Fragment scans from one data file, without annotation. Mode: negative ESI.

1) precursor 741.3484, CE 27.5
59.014 = 5
92.101 = 8
96.960 = 15
165.128 = 4
209.119 = 100
227.129 = 26
445.207 = 14
741.349 = 33

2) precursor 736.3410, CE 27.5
61.988 = 100
209.119 = 7
210.122 = 5

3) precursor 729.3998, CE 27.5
59.014 = 100
61.989 = 11
81.925 = 10
92.102 = 12
225.848 = 11
255.232 = 14
265.952 = 12
383.302 = 14
394.952 = 14
413.333 = 13
419.072 = 17

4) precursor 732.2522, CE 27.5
61.988 = 100

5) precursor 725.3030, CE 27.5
85.030 = 6
191.056 = 100
192.060 = 5
337.094 = 17

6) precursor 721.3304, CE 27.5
123.045 = 70
153.056 = 100
315.109 = 20

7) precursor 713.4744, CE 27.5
83.050 = 1
225.161 = 1
628.740 = 1
677.500 = 3
713.475 = 100

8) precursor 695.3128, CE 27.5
59.014 = 100
78.959 = 7
695.313 = 30

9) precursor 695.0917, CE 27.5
99.926 = 7
116.929 = 100

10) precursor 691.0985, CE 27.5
96.960 = 100

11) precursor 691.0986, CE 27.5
96.960 = 100

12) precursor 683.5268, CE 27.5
279.233 = 100

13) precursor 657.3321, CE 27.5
99.926 = 12
116.929 = 100

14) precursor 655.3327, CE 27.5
59.014 = 100
116.928 = 15
141.017 = 32

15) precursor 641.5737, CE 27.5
283.265 = 100

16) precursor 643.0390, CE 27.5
59.014 = 100
157.036 = 4
174.993 = 22
201.026 = 61
217.003 = 80
343.038 = 12
359.015 = 57

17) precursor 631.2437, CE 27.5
99.926 = 11
116.929 = 100
116.972 = 8

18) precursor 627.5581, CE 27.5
269.249 = 100

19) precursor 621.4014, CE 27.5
59.014 = 100
116.928 = 14
209.120 = 17
277.218 = 15

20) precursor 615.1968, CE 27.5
78.959 = 4
96.960 = 100

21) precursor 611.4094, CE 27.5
197.866 = 74
264.183 = 70
310.177 = 69
398.975 = 78
434.390 = 97
527.044 = 100
527.187 = 80

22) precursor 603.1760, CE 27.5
78.959 = 5
96.960 = 100

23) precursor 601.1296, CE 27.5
96.960 = 100

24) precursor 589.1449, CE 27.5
96.960 = 100
529.213 = 4

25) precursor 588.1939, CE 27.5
61.988 = 100

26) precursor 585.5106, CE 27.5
255.233 = 100

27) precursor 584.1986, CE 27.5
59.014 = 7
61.988 = 100
166.063 = 5

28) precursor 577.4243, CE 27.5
59.014 = 45
61.989 = 4
277.217 = 100
577.426 = 52

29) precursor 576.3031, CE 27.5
61.988 = 100
278.221 = 6
279.224 = 4

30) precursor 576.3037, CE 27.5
59.014 = 7
61.988 = 100
277.217 = 5
278.221 = 7

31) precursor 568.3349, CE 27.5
59.014 = 11
61.988 = 100
71.014 = 5
508.354 = 5

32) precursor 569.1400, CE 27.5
96.960 = 100

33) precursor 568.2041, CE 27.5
61.988 = 100

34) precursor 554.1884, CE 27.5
61.988 = 100

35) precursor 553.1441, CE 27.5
96.960 = 100

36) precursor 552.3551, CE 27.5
59.014 = 6
61.988 = 100

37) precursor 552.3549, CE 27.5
59.014 = 6
61.988 = 100

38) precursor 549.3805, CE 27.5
59.014 = 100

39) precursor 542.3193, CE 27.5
61.988 = 100

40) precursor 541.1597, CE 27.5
96.960 = 100

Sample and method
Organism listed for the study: Illicium henryi
Mass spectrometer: Q Exactive
Dataset: Reference metabolome of Illicium henryi, several tissues, redundant spectra removed
